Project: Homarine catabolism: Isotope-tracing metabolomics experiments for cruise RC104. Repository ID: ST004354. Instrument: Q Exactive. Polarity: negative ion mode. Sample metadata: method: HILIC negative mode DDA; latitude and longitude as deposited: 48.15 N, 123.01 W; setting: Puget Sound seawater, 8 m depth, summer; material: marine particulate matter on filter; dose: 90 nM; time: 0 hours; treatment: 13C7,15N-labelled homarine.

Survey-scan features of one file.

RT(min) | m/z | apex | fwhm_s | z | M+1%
11.23 | 199.8043 | 1.8e5 | 12 | - | -
11.23 | 170.8323 | 1.6e5 | 20 | 1 | 7
11.23 | 150.9494 | 1.5e5 | 24 | - | -
11.23 | 168.8353 | 9.4e4 | 19 | - | -
11.32 | 75.9933 | 3.7e5 | 22 | - | -
11.36 | 214.0806 | 1.2e5 | 21 | - | -
11.36 | 129.0181 | 9.3e4 | 24 | - | -
11.45 | 124.0062 | 1.1e6 | 16 | 1 | 2
11.47 | 94.9793 | 2.4e6 | 105 | - | -
11.49 | 115.0024 | 1.7e5 | 41 | - | -
11.49 | 128.0313 | 1.6e5 | 18 | - | -
11.51 | 76.9687 | 1.6e5 | 73 | - | -
11.51 | 95.9789 | 1.2e5 | 82 | - | -
11.56 | 75.9933 | 3.7e5 | 14 | - | -
11.58 | 76.9900 | 4.7e5 | 200 | - | -
11.62 | 132.9832 | 9.9e5 | 192 | - | -
11.64 | 133.9840 | 2.4e5 | 192 | - | -
11.71 | 190.9741 | 2.4e5 | 190 | - | -
11.72 | 134.9807 | 2.7e5 | 191 | 1 | 15
11.72 | 145.0608 | 2.0e5 | 13 | - | -
11.72 | 191.9748 | 9.5e4 | 189 | 1 | 15
11.74 | 213.0741 | 2.4e5 | 225 | - | -
11.74 | 214.0809 | 1.6e5 | 17 | - | -
11.77 | 121.0283 | 1.0e5 | 33 | - | -
11.79 | 74.9925 | 2.8e6 | 204 | - | -
11.79 | 61.9951 | 2.0e6 | 202 | - | -
11.79 | 61.1149 | 1.3e5 | 6 | - | -
11.81 | 192.9717 | 1.0e5 | 190 | - | -
11.83 | 61.0005 | 1.6e5 | 18 | - | -
11.83 | 141.0003 | 9.7e4 | 55 | - | -
11.85 | 165.0184 | 2.2e5 | 33 | - | -
11.87 | 61.0008 | 1.4e5 | 25 | - | -
11.87 | 61.0164 | 1.3e5 | 5 | - | -
11.89 | 106.0398 | 1.3e6 | 42 | - | -
11.89 | 132.0556 | 2.0e5 | 26 | - | -
11.89 | 120.0555 | 1.1e5 | 7 | - | -
11.89 | 61.0169 | 9.8e4 | 5 | - | -
11.89 | 105.0445 | 9.0e4 | 20 | - | -
12.02 | 107.0350 | 3.0e5 | 7 | - | -
12.02 | 91.0288 | 1.7e5 | 27 | - | -
12.03 | 214.0808 | 1.5e5 | 8 | - | -
12.07 | 61.0166 | 1.1e5 | 5 | - | -
12.11 | 145.0509 | 1.1e5 | 6 | - | -
12.11 | 92.0241 | 9.0e4 | 6 | - | -
12.22 | 61.0006 | 1.1e5 | 19 | - | -
12.24 | 75.9933 | 3.8e5 | 65 | - | -
12.28 | 146.0448 | 1.4e6 | 21 | 1 | 5
12.28 | 186.0250 | 1.6e5 | 21 | 1 | 19
12.28 | 128.0341 | 1.5e5 | 20 | 1 | 7
12.28 | 214.0806 | 1.4e5 | 21 | - | -
12.30 | 102.0547 | 1.9e5 | 20 | - | -
12.42 | 317.0545 | 1.6e5 | 18 | 1 | 10
12.47 | 214.0807 | 1.2e5 | 19 | - | -
12.47 | 61.9965 | 1.1e5 | 5 | - | -
12.68 | 61.9870 | 1.4e6 | 13 | - | -
12.74 | 132.0290 | 1.1e5 | 28 | - | -
12.76 | 214.0810 | 1.3e5 | 37 | - | -
12.85 | 117.0181 | 1.1e5 | 22 | - | -
13.06 | 61.0007 | 1.2e5 | 13 | - | -
13.06 | 61.0168 | 9.7e4 | 6 | - | -
13.14 | 75.9933 | 3.3e5 | 7 | - | -
13.16 | 61.9870 | 1.3e6 | 5 | - | -
13.25 | 61.9870 | 1.4e6 | 9 | - | -
13.29 | 132.0555 | 1.2e5 | 37 | - | -
13.32 | 75.9933 | 3.4e5 | 44 | - | -
13.40 | 61.0167 | 9.8e4 | 10 | - | -
13.49 | 103.0024 | 1.1e5 | 31 | - | -
13.52 | 133.0131 | 2.3e5 | 24 | - | -
13.54 | 61.0007 | 1.1e5 | 17 | - | -
13.56 | 214.0809 | 1.2e5 | 14 | - | -
13.62 | 90.9700 | 1.7e6 | 199 | - | -
13.74 | 61.9870 | 1.2e6 | 27 | - | -
13.82 | 214.0806 | 1.1e5 | 5 | - | -
13.82 | 61.0008 | 9.2e4 | 7 | - | -
13.89 | 109.0394 | 3.7e5 | 16 | 1 | 6
14.01 | 61.0005 | 1.2e5 | 17 | - | -
14.10 | 109.0394 | 4.6e5 | 16 | - | -
14.10 | 132.0555 | 2.3e5 | 26 | - | -
14.10 | 145.0508 | 1.7e5 | 11 | - | -
14.10 | 120.0555 | 1.2e5 | 26 | - | -
14.10 | 131.0351 | 1.0e5 | 13 | - | -
14.10 | 163.0616 | 9.1e4 | 20 | - | -
14.12 | 206.9518 | 1.5e5 | 187 | - | -
14.16 | 148.9608 | 3.3e5 | 191 | - | -
14.19 | 61.9870 | 1.2e6 | 30 | - | -
14.25 | 75.9933 | 3.6e5 | 36 | - | -
14.25 | 140.9645 | 1.3e5 | 191 | - | -
14.38 | 94.9917 | 1.7e5 | 35 | - | -
14.44 | 61.9870 | 2.1e6 | 6 | - | -
14.44 | 137.9393 | 1.1e5 | 5 | - | -
14.48 | 100.9843 | 9.5e4 | 155 | - | -
14.50 | 79.9560 | 2.9e5 | 3 | - | -
14.50 | 65.0132 | 2.6e5 | 8 | - | -
14.50 | 136.0505 | 1.8e5 | 7 | - | -
14.50 | 76.9687 | 1.1e5 | 6 | - | -
14.50 | 110.0347 | 1.1e5 | 7 | - | -
14.53 | 92.0240 | 1.9e5 | 7 | - | -
14.53 | 82.0285 | 1.1e5 | 13 | - | -
14.53 | 124.0504 | 8.7e4 | 8 | - | -
14.55 | 97.9581 | 3.0e6 | 4 | - | -
14.55 | 106.0397 | 1.6e6 | 14 | - | -
14.55 | 96.7122 | 6.0e5 | 3 | - | -
14.55 | 83.0237 | 5.2e5 | 15 | - | -
14.55 | 91.0288 | 3.5e5 | 6 | - | -
14.55 | 213.0715 | 1.6e5 | 174 | - | -
14.55 | 176.9967 | 1.4e5 | 4 | - | -
14.55 | 61.9981 | 1.3e5 | 10 | - | -
14.55 | 171.0668 | 1.3e5 | 5 | - | -
14.55 | 134.0348 | 1.3e5 | 7 | - | -
14.55 | 97.0472 | 1.1e5 | 5 | - | -
14.55 | 111.0551 | 1.1e5 | 6 | - | -
14.55 | 88.0391 | 9.7e4 | 5 | - | -
14.56 | 136.9389 | 4.6e6 | 33 | - | -
14.56 | 152.9166 | 9.5e5 | 33 | - | -
14.56 | 118.9408 | 6.3e5 | 36 | - | -
14.56 | 61.1150 | 5.4e5 | 8 | - | -
14.56 | 98.9651 | 2.3e5 | 14 | - | -
14.56 | 82.0397 | 1.7e5 | 12 | - | -
14.56 | 148.0505 | 1.5e5 | 5 | - | -
14.56 | 157.0509 | 1.4e5 | 5 | - | -
14.56 | 121.0507 | 1.3e5 | 5 | - | -
14.56 | 150.0662 | 1.2e5 | 7 | - | -
14.57 | 62.9960 | 5.3e6 | 35 | - | -
14.57 | 96.9084 | 1.0e6 | 13 | - | -
14.57 | 97.0087 | 8.7e5 | 7 | - | -
14.57 | 61.0167 | 8.2e5 | 5 | - | -
14.57 | 96.9479 | 2.2e5 | 13 | - | -
14.59 | 96.9759 | 6.8e5 | 8 | - | -
14.59 | 138.9365 | 5.8e5 | 25 | - | -
14.59 | 61.0004 | 5.0e5 | 17 | - | -
14.59 | 434.8005 | 1.4e5 | 21 | - | -
14.59 | 226.0538 | 1.3e5 | 11 | - | -
14.61 | 79.9560 | 1.1e6 | 7 | - | -
14.61 | 96.9409 | 8.7e5 | 5 | - | -
14.61 | 141.0003 | 1.8e5 | 7 | - | -
14.61 | 96.9134 | 1.5e5 | 20 | - | -
14.61 | 61.0151 | 1.5e5 | 18 | - | -
14.61 | 81.9518 | 1.3e5 | 20 | - | -
14.61 | 215.0092 | 1.1e5 | 9 | - | -
14.62 | 96.9727 | 3.4e5 | 10 | - | -
14.62 | 218.9046 | 1.4e5 | 15 | - | -
14.64 | 96.9763 | 1.1e6 | 6 | - | -
14.64 | 216.9088 | 9.7e5 | 22 | - | -
14.64 | 137.9397 | 5.5e5 | 15 | - | -
14.64 | 97.0095 | 4.4e5 | 16 | - | -
14.64 | 96.9738 | 3.0e5 | 9 | - | -
14.64 | 215.0736 | 2.3e5 | 159 | - | -
14.65 | 61.9952 | 7.1e6 | 32 | - | -
14.65 | 216.8963 | 2.8e6 | 25 | - | -
14.65 | 79.9561 | 1.3e6 | 12 | - | -
14.65 | 96.9410 | 1.0e6 | 7 | - | -
14.65 | 316.8606 | 1.0e6 | 16 | 1 | 17
14.65 | 330.8416 | 9.7e5 | 19 | - | -
14.65 | 292.8947 | 8.9e5 | 13 | - | -
14.65 | 232.8740 | 6.9e5 | 25 | - | -
14.65 | 96.8696 | 5.5e5 | 5 | - | -
14.65 | 97.0474 | 4.8e5 | 9 | - | -
14.65 | 218.8940 | 4.2e5 | 23 | - | -
14.65 | 61.0361 | 3.3e5 | 12 | - | -
14.65 | 314.8765 | 2.7e5 | 14 | - | -
14.65 | 96.9460 | 2.5e5 | 15 | - | -
14.65 | 84.0078 | 2.5e5 | 9 | - | -
14.65 | 97.0038 | 1.6e5 | 13 | - | -
14.65 | 434.8130 | 1.2e5 | 9 | - | -
14.65 | 194.8763 | 1.0e5 | 20 | - | -
14.67 | 98.9629 | 5.4e6 | 18 | - | -
14.67 | 97.9581 | 4.8e6 | 14 | - | -
14.67 | 435.9197 | 2.8e5 | 10 | - | -
14.67 | 332.8375 | 2.2e5 | 15 | - | -
14.67 | 213.0743 | 2.2e5 | 345 | - | -
14.67 | 414.8277 | 2.1e5 | 16 | - | -
14.67 | 214.0790 | 2.0e5 | 41 | - | -
14.67 | 428.8087 | 1.9e5 | 12 | - | -
14.67 | 294.8904 | 1.3e5 | 13 | - | -
14.67 | 123.7151 | 9.6e4 | 5 | - | -
14.69 | 96.9587 | 6.2e8 | 20 | - | -
14.69 | 194.9267 | 7.9e7 | 19 | 1 | 0
14.69 | 98.9545 | 3.0e7 | 19 | - | -
14.69 | 314.8641 | 5.5e6 | 16 | - | -
14.69 | 97.2058 | 1.2e6 | 13 | - | -
14.69 | 96.7126 | 1.2e6 | 8 | - | -
14.69 | 176.9160 | 9.5e5 | 19 | - | -
14.69 | 412.8314 | 8.0e5 | 14 | - | -
14.69 | 174.9366 | 2.2e5 | 15 | - | -
14.69 | 205.1591 | 1.3e5 | 23 | - | -
14.71 | 195.9261 | 1.3e6 | 17 | - | -
14.71 | 198.9183 | 2.4e5 | 15 | - | -
14.71 | 532.7680 | 1.5e5 | 21 | - | -
14.71 | 336.8335 | 1.5e5 | 21 | - | -
14.72 | 217.8971 | 3.7e5 | 23 | - | -
14.72 | 214.0813 | 3.0e5 | 21 | - | -
14.72 | 97.2006 | 1.3e5 | 10 | - | -
14.72 | 158.0073 | 1.2e5 | 18 | - | -
14.73 | 106.0398 | 4.2e6 | 4 | - | -
14.73 | 83.0238 | 1.8e6 | 4 | - | -
14.73 | 109.0395 | 1.2e6 | 4 | - | -
14.73 | 96.9766 | 1.1e6 | 10 | - | -
14.73 | 97.9629 | 8.9e5 | 19 | - | -
14.73 | 107.0350 | 8.8e5 | 6 | - | -
14.73 | 91.0289 | 7.2e5 | 7 | - | -
14.73 | 145.0509 | 5.7e5 | 5 | - | -
14.73 | 132.0555 | 4.0e5 | 5 | - | -
14.73 | 148.0506 | 3.0e5 | 8 | - | -
14.73 | 150.0662 | 2.9e5 | 7 | - | -
14.73 | 96.9448 | 2.6e5 | 23 | - | -
14.73 | 138.9348 | 2.4e5 | 25 | - | -
14.73 | 100.9587 | 2.3e5 | 18 | - | -
14.73 | 96.9713 | 2.0e5 | 17 | - | -
14.73 | 75.0074 | 2.0e5 | 25 | - | -
14.73 | 123.6925 | 1.3e5 | 20 | - | -
14.73 | 178.9120 | 1.1e5 | 8 | - | -
14.75 | 315.8647 | 7.4e5 | 17 | - | -
14.75 | 457.8894 | 1.6e5 | 6 | - | -
14.75 | 198.9267 | 1.5e5 | 19 | - | -
14.75 | 510.7984 | 1.3e5 | 9 | - | -
14.77 | 61.0006 | 6.9e5 | 15 | - | -
14.79 | 61.9871 | 2.3e6 | 8 | - | -
14.79 | 96.9760 | 9.4e5 | 6 | - | -
14.79 | 96.9431 | 6.8e5 | 15 | - | -
14.79 | 61.0169 | 5.1e5 | 7 | - | -
14.79 | 218.8917 | 1.7e5 | 25 | - | -
14.80 | 96.7126 | 9.4e5 | 6 | - | -
14.80 | 61.1150 | 6.8e5 | 13 | - | -
14.80 | 96.9088 | 4.6e5 | 4 | - | -
14.82 | 96.9410 | 6.9e5 | 8 | - | -
14.83 | 137.9397 | 5.5e5 | 9 | - | -
14.83 | 154.9125 | 9.1e4 | 10 | - | -
14.85 | 96.9680 | 7.4e5 | 27 | - | -
14.85 | 96.9416 | 4.0e5 | 9 | - | -
14.85 | 97.2065 | 2.6e5 | 9 | - | -
14.87 | 61.9871 | 2.3e6 | 7 | - | -
14.87 | 96.9768 | 3.2e5 | 9 | - | -
14.88 | 283.2641 | 1.3e5 | 14 | - | -
14.90 | 131.0351 | 1.2e5 | 5 | - | -
14.90 | 157.0510 | 9.5e4 | 8 | - | -
14.92 | 138.9364 | 5.3e5 | 7 | - | -
14.92 | 137.9397 | 4.8e5 | 5 | - | -
14.94 | 61.1150 | 3.1e5 | 7 | - | -
14.94 | 96.9735 | 8.9e4 | 7 | - | -
14.97 | 61.9870 | 2.2e6 | 10 | - | -
14.97 | 103.9976 | 4.8e5 | 46 | - | -
14.97 | 61.0170 | 1.5e5 | 5 | - | -
14.98 | 96.7129 | 1.4e5 | 6 | - | -
14.98 | 65.0132 | 9.7e4 | 10 | - | -
14.98 | 154.9646 | 9.3e4 | 13 | - | -
15.04 | 137.9397 | 2.1e5 | 6 | - | -
15.14 | 96.9684 | 4.0e5 | 139 | - | -
15.14 | 194.9299 | 1.3e5 | 22 | - | -
15.38 | 61.9870 | 8.3e5 | 6 | - | -
15.45 | 131.0352 | 9.2e4 | 9 | - | -
15.49 | 214.0810 | 1.3e5 | 28 | - | -
15.51 | 61.0004 | 1.0e5 | 9 | - | -
15.54 | 61.9870 | 9.1e5 | 9 | - | -
15.61 | 61.9870 | 8.7e5 | 5 | - | -
15.68 | 61.9870 | 9.7e5 | 10 | - | -
15.87 | 61.9870 | 1.1e6 | 9 | - | -
15.87 | 75.9933 | 3.2e5 | 117 | - | -
15.96 | 214.0809 | 1.3e5 | 8 | - | -
16.08 | 61.0007 | 1.1e5 | 27 | - | -
16.10 | 61.9870 | 9.6e5 | 11 | - | -
16.15 | 98.9655 | 1.1e5 | 35 | - | -
16.19 | 214.0810 | 1.3e5 | 24 | - | -
16.21 | 94.9918 | 5.3e5 | 9 | - | -
16.23 | 61.9870 | 9.8e5 | 7 | - | -
16.30 | 61.9870 | 9.9e5 | 22 | - | -
16.30 | 61.0005 | 1.2e5 | 38 | - | -
16.32 | 116.9273 | 1.5e5 | 105 | - | -
16.36 | 61.1150 | 9.8e4 | 11 | - | -
16.42 | 145.0508 | 2.4e5 | 11 | 1 | 8
16.42 | 92.0241 | 2.1e5 | 36 | - | -
16.42 | 136.0505 | 2.0e5 | 15 | - | -
16.42 | 123.0551 | 1.2e5 | 40 | - | -
16.42 | 131.0351 | 1.2e5 | 11 | - | -
16.42 | 107.0238 | 1.1e5 | 19 | - | -
16.42 | 159.0666 | 9.2e4 | 11 | - | -
16.47 | 131.0351 | 9.2e4 | 14 | - | -
16.59 | 214.0806 | 1.2e5 | 11 | 1 | 18
16.64 | 98.9655 | 9.7e4 | 42 | - | -
16.75 | 61.9870 | 9.1e5 | 18 | - | -
16.83 | 61.0007 | 1.1e5 | 10 | - | -
16.85 | 61.0168 | 9.0e4 | 9 | - | -
16.91 | 214.0808 | 1.2e5 | 10 | - | -
16.98 | 212.0546 | 1.0e5 | 40 | - | -
17.00 | 61.9870 | 9.1e5 | 14 | - | -
17.04 | 212.0940 | 9.2e4 | 33 | - | -
17.12 | 214.0809 | 1.2e5 | 22 | - | -
17.28 | 61.0007 | 1.1e5 | 16 | - | -
17.33 | 61.9870 | 9.1e5 | 21 | - | -
17.34 | 75.9933 | 3.3e5 | 43 | - | -
17.37 | 61.0004 | 9.9e4 | 8 | - | -
17.45 | 145.0509 | 2.2e5 | 25 | - | -
17.45 | 122.0347 | 1.4e5 | 26 | - | -
17.45 | 131.0351 | 1.2e5 | 25 | - | -
17.45 | 110.0347 | 9.6e4 | 25 | - | -
17.45 | 133.0508 | 9.4e4 | 26 | - | -
17.54 | 214.0805 | 1.2e5 | 18 | - | -
17.64 | 61.9870 | 8.4e5 | 13 | - | -
17.69 | 145.0509 | 2.7e5 | 18 | - | -
17.69 | 68.0129 | 2.0e5 | 19 | - | -
17.69 | 214.0809 | 1.3e5 | 17 | - | -
17.69 | 171.0667 | 9.7e4 | 9 | - | -
17.69 | 66.0084 | 9.0e4 | 6 | - | -
17.71 | 131.0351 | 1.4e5 | 20 | - | -
17.73 | 61.0004 | 1.1e5 | 10 | - | -
17.86 | 75.9933 | 3.3e5 | 193 | - | -
17.88 | 61.9870 | 1.0e6 | 26 | - | -
17.88 | 61.0007 | 1.5e5 | 13 | - | -
17.99 | 61.0166 | 9.7e4 | 11 | - | -
18.14 | 214.0806 | 1.2e5 | 5 | - | -
18.22 | 214.0808 | 1.3e5 | 8 | - | -
18.24 | 61.0005 | 1.3e5 | 17 | - | -
18.26 | 96.9588 | 4.4e5 | 51 | - | -
18.39 | 61.0167 | 1.0e5 | 6 | - | -
18.41 | 131.0351 | 1.4e5 | 12 | - | -
18.41 | 121.0507 | 1.4e5 | 15 | - | -
18.43 | 61.9870 | 9.2e5 | 5 | - | -
18.46 | 61.0004 | 1.4e5 | 22 | - | -
18.46 | 61.1149 | 9.4e4 | 8 | - | -
18.56 | 61.9870 | 9.0e5 | 10 | - | -
18.56 | 214.0810 | 1.4e5 | 31 | - | -
18.56 | 61.0168 | 1.3e5 | 5 | - | -
18.56 | 61.1150 | 8.9e4 | 8 | - | -
18.65 | 131.0351 | 1.2e5 | 12 | - | -
18.72 | 61.9870 | 8.6e5 | 8 | - | -
18.72 | 61.0007 | 1.2e5 | 6 | - | -
18.76 | 120.0555 | 1.9e5 | 40 | - | -
18.76 | 131.0351 | 1.4e5 | 17 | - | -
18.76 | 107.0431 | 1.1e5 | 87 | - | -
18.76 | 157.0509 | 9.0e4 | 51 | - | -
18.89 | 214.0804 | 1.2e5 | 9 | - | -
18.95 | 214.0809 | 1.3e5 | 27 | - | -
19.19 | 61.0006 | 1.1e5 | 14 | - | -
19.21 | 61.9870 | 8.0e5 | 30 | - | -
19.42 | 61.0004 | 1.2e5 | 9 | - | -
19.49 | 214.0806 | 1.4e5 | 14 | - | -
19.49 | 61.0168 | 9.3e4 | 8 | - | -
19.51 | 61.1149 | 1.0e5 | 12 | - | -
19.53 | 61.9870 | 7.8e5 | 13 | - | -
19.60 | 61.0005 | 1.2e5 | 7 | - | -
19.69 | 214.0809 | 1.2e5 | 12 | - | -
19.73 | 61.9870 | 7.3e5 | 10 | - | -
19.88 | 61.9870 | 7.5e5 | 21 | - | -
20.05 | 61.0007 | 1.1e5 | 8 | - | -
20.06 | 214.0806 | 1.2e5 | 20 | - | -
20.15 | 61.0167 | 1.1e5 | 13 | - | -
20.29 | 214.0809 | 1.3e5 | 18 | - | -
20.32 | 61.9870 | 7.6e5 | 17 | - | -
20.43 | 145.0509 | 3.0e5 | 13 | - | -
20.43 | 159.0665 | 1.1e5 | 28 | - | -
20.43 | 66.0084 | 8.7e4 | 7 | - | -
20.45 | 61.0004 | 1.4e5 | 25 | - | -
20.48 | 214.0809 | 1.4e5 | 13 | 1 | 14
20.49 | 61.1150 | 1.0e5 | 8 | - | -
20.49 | 61.0168 | 9.1e4 | 14 | - | -
20.70 | 61.1149 | 8.8e4 | 13 | - | -
20.75 | 61.0007 | 1.3e5 | 10 | - | -
20.79 | 214.0807 | 1.3e5 | 16 | - | -
20.81 | 61.0004 | 1.2e5 | 5 | - | -
20.86 | 92.0241 | 3.2e5 | 39 | - | -
20.86 | 81.0445 | 2.7e5 | 143 | - | -
20.86 | 131.0351 | 1.9e5 | 26 | - | -
20.86 | 93.0081 | 1.2e5 | 16 | - | -
20.86 | 65.9972 | 1.0e5 | 17 | - | -
20.88 | 66.0084 | 1.1e5 | 26 | - | -
20.97 | 159.0666 | 1.1e5 | 30 | - | -
20.99 | 214.0809 | 1.2e5 | 23 | - | -
21.01 | 61.0005 | 1.2e5 | 9 | - | -
21.16 | 61.0006 | 1.3e5 | 14 | - | -
21.23 | 61.0167 | 1.1e5 | 7 | - | -
21.26 | 214.0796 | 1.0e5 | 22 | - | -
21.40 | 61.0006 | 1.4e5 | 14 | - | -
21.49 | 61.9870 | 6.7e5 | 31 | - | -
21.66 | 61.0003 | 9.1e4 | 7 | - | -
21.68 | 214.0809 | 1.2e5 | 24 | - | -
21.74 | 61.1150 | 1.1e5 | 13 | - | -
21.74 | 61.0167 | 1.1e5 | 6 | - | -
21.78 | 214.0805 | 1.1e5 | 8 | - | -
21.87 | 61.9870 | 6.5e5 | 19 | - | -
21.89 | 214.0807 | 1.2e5 | 14 | - | -
21.96 | 131.0351 | 1.6e5 | 40 | - | -
22.00 | 75.9933 | 3.2e5 | 79 | - | -
22.05 | 214.0801 | 1.2e5 | 17 | - | -
22.20 | 61.0008 | 1.1e5 | 12 | - | -
22.20 | 61.1150 | 9.5e4 | 12 | - | -
22.22 | 61.9870 | 6.4e5 | 15 | - | -
22.22 | 132.0555 | 4.6e5 | 128 | - | -
22.28 | 75.9933 | 3.1e5 | 16 | - | -
22.37 | 214.0810 | 1.3e5 | 18 | - | -
22.42 | 61.1150 | 9.2e4 | 5 | - | -
22.61 | 61.0006 | 1.3e5 | 9 | - | -
22.63 | 214.0802 | 1.1e5 | 12 | - | -
22.70 | 131.0351 | 2.0e5 | 15 | - | -
22.73 | 75.0074 | 1.6e5 | 57 | - | -
22.73 | 61.0007 | 1.4e5 | 9 | - | -
22.79 | 61.9870 | 6.5e5 | 7 | - | -
22.81 | 61.0004 | 1.1e5 | 6 | - | -
22.85 | 75.9933 | 3.9e5 | 35 | - | -
22.87 | 152.9825 | 1.0e5 | 463 | 1 | 13
22.92 | 255.2326 | 2.0e5 | 5 | - | -
22.92 | 61.0006 | 1.6e5 | 14 | - | -
